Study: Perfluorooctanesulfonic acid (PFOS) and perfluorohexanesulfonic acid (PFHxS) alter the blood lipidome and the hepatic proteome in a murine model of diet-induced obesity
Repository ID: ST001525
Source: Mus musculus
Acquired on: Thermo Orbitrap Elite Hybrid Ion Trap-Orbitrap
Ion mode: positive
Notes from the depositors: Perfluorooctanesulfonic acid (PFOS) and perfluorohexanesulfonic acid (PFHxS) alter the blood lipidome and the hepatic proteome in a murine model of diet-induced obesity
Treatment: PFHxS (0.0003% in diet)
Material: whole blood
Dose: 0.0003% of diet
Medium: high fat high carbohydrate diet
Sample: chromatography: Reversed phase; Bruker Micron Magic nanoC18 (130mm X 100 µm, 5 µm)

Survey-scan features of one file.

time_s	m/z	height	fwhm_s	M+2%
124	830.547	3.7e5	17	-
124	516.301	3.4e5	30	-
124	389.112	3.1e5	26	-
124	357.012	2.8e5	24	-
124	545.115	2.7e5	30	-
124	476.306	2.5e5	36	-
124	622.408	2.4e5	17	-
124	448.098	2.2e5	27	-
124	775.216	2.1e5	20	-
124	418.033	2.1e5	24	-
124	569.314	2.0e5	27	-
124	625.246	1.8e5	20	-
127	568.191	4.1e6	36	23
127	573.147	3.0e6	45	21
127	709.148	1.7e6	45	40
127	529.139	7.9e5	39	-
127	700.233	4.2e5	20	-
127	515.123	3.3e5	27	-
127	786.520	3.2e5	17	-
130	575.096	2.2e6	14	-
130	584.127	1.9e6	14	-
130	621.136	1.8e6	14	-
130	547.118	1.4e6	14	-
130	510.108	8.0e5	14	-
130	704.192	6.1e5	20	-
130	501.078	5.5e5	19	-
130	659.145	5.0e5	14	-
130	637.305	4.0e5	14	-
130	392.063	3.6e5	15	-
130	464.094	2.3e5	11	-
130	684.202	2.3e5	20	-
133	649.114	2.5e5	15	-
141	471.060	8.9e4	11	-
141	388.196	6.9e4	15	-
141	437.193	6.8e4	15	-
141	499.274	6.4e4	20	-
141	379.121	5.9e4	15	-
145	409.175	1.0e6	46	-
145	351.091	8.9e4	16	-
145	378.266	6.8e4	24	-
149	365.105	7.6e4	39	-
170	393.297	9.6e4	18	2
170	393.083	3.4e4	26	12
174	467.102	6.1e4	25	-
186	1072.306	5.1e4	21	84
186	834.219	3.8e4	21	48
186	1146.325	3.8e4	21	98
186	850.250	3.5e4	21	52
186	1220.344	2.6e4	21	108
279	1072.307	2.8e4	12	80
279	850.251	2.3e4	12	51
279	1037.270	2.1e4	13	92
279	1146.325	2.1e4	12	87
1202	516.301	2.1e4	15	5
1203	521.257	2.2e4	13	4
1212	476.306	2.1e4	11	-
1246	560.328	4.7e4	13	5
1248	543.301	4.4e4	13	5
1248	565.283	3.8e4	13	5
1255	520.333	2.5e4	11	3
1286	604.354	7.7e4	15	5
1288	587.327	6.5e4	12	5
1288	609.309	4.1e4	15	5
1296	564.359	3.7e4	11	5
1296	547.332	2.5e4	11	5
1320	648.380	1.1e5	12	7
1320	631.353	7.2e4	12	7
1320	653.335	4.7e4	12	5
1324	430.888	2.1e4	16	-
1330	608.385	3.6e4	13	5
1330	591.359	2.2e4	13	6
1353	692.406	6.2e4	13	8
1353	675.380	3.0e4	13	8
1353	697.361	2.0e4	13	7
1361	652.411	2.2e4	10	6
1382	736.432	3.5e4	11	8
1437	430.888	2.0e4	7	81
1447	531.817	2.1e4	19	-
1448	523.304	3.4e4	17	-
1468	545.317	4.8e4	17	-
1468	553.830	2.9e4	17	-
1484	567.330	5.8e4	15	-
1484	575.843	3.7e4	15	-
1484	578.321	2.1e4	15	-
1503	589.343	6.9e4	17	-
1503	597.856	4.4e4	17	-
1503	600.334	2.4e4	17	-
1517	611.356	7.6e4	16	-
1517	619.869	5.0e4	16	-
1517	622.347	2.1e4	17	-
1535	633.369	6.8e4	17	-
1535	641.883	4.5e4	17	-
1548	655.382	4.5e4	16	-
1550	663.896	2.8e4	18	-
1562	677.395	2.7e4	14	-
1669	413.077	2.5e4	19	3
1800	523.113	3.3e4	15	6
1871	520.138	2.5e4	1617	-
1873	462.147	4.0e4	770	-
1930	519.139	7.0e4	1622	-
1945	537.165	2.5e4	479	-
1971	536.165	6.7e4	485	-
1971	610.184	4.0e4	460	-
1981	503.108	6.3e4	757	-
2008	467.102	7.0e4	147	-
2022	393.298	5.8e4	52	-
2028	415.051	7.5e4	36	11
2043	375.155	2.2e4	10	-
2045	441.152	4.4e4	10	-
2049	377.263	2.3e5	43	-
2049	359.028	1.6e5	132	17
2051	463.130	4.4e4	30	15
2051	389.112	2.2e4	35	15
2069	412.094	2.3e5	142	-
2069	413.091	1.2e5	142	4
2069	437.193	2.2e4	126	-
2080	399.245	8.5e4	71	-
2080	504.118	2.3e4	14	-
2086	427.186	4.4e5	30	2
2086	377.262	2.6e5	37	-
2086	405.204	2.4e5	51	1
2098	399.245	1.0e5	17	-
2098	425.157	9.9e4	12	-
2106	486.113	3.2e5	112	-
2106	487.109	1.8e5	102	1
2106	487.092	1.0e5	145	14
2106	415.051	7.7e4	15	11
2108	554.175	5.1e4	115	19
2111	561.110	2.4e4	124	-
2119	373.099	4.2e4	123	-
2119	533.097	2.4e4	16	-
2121	560.131	1.5e5	69	-
2123	425.157	1.3e5	15	-
2127	427.192	6.4e4	19	-
2130	409.163	4.5e5	13	-
2130	387.181	6.2e4	13	-
2138	387.155	2.8e4	14	-
2160	376.259	6.2e6	18	3
2160	398.241	2.5e6	21	3
2160	393.286	8.5e4	15	-
2160	773.491	2.8e4	10	-
2173	559.131	3.9e5	203	-
2173	616.176	2.9e5	17	5
2173	524.371	1.9e5	69	3
2173	506.360	1.2e5	67	-
2173	561.128	1.1e5	91	5
2177	554.175	2.9e4	27	20
2188	513.230	1.4e5	10	2
2194	409.176	1.8e6	13	2
2194	387.194	1.7e6	13	2
2194	461.212	2.1e4	13	-
2202	453.173	9.8e4	12	-
2204	437.193	2.0e5	11	-
2204	560.131	1.9e5	196	-
2204	415.211	7.6e4	11	-
2209	413.074	1.8e5	44	13
2215	373.256	2.4e4	10	-
2224	539.209	6.1e5	13	3
2224	534.254	8.7e4	13	-
2224	517.227	4.7e4	13	-
2227	399.123	2.0e4	14	-
2229	489.069	3.4e4	34	14
2231	599.266	6.2e4	10	-
2231	359.239	3.7e4	12	-
2244	760.583	4.3e4	204	-
2256	625.245	6.2e4	13	-
2263	463.130	3.2e4	44	-
2267	355.070	3.2e6	128	-
2267	485.113	1.2e6	149	28
2294	413.074	4.0e4	13	-
2301	352.340	5.9e4	103	-
2309	488.092	5.4e4	15	-
2324	490.055	5.2e4	255	-
2327	402.964	2.8e4	257	-
2327	418.995	2.6e4	219	-
2338	487.092	2.1e5	11	16
2349	469.081	1.0e5	45	13
2349	577.133	5.2e4	12	-
2367	411.094	1.5e6	17	22
2367	389.112	4.0e4	9	15
2375	544.339	2.6e4	53	4
2424	561.110	1.1e5	14	18
2427	489.055	1.8e5	260	-
2427	352.340	9.0e4	85	2
2427	633.149	7.8e4	88	26
2427	577.125	2.3e4	69	-
2427	628.193	2.3e4	82	27
2427	760.199	2.2e4	179	45
2477	633.149	3.2e5	22	27
2477	963.250	2.7e5	18	81
2477	815.213	1.9e5	18	53
2477	577.125	1.6e5	22	26
2477	1111.287	1.4e5	14	103
2477	1037.268	1.2e5	14	88
2477	889.231	1.2e5	18	62
2477	1185.305	1.0e5	14	-
2477	967.247	5.6e4	18	-
2477	651.144	5.1e4	18	-
2477	799.181	4.4e4	14	52
2477	760.199	3.7e4	14	40
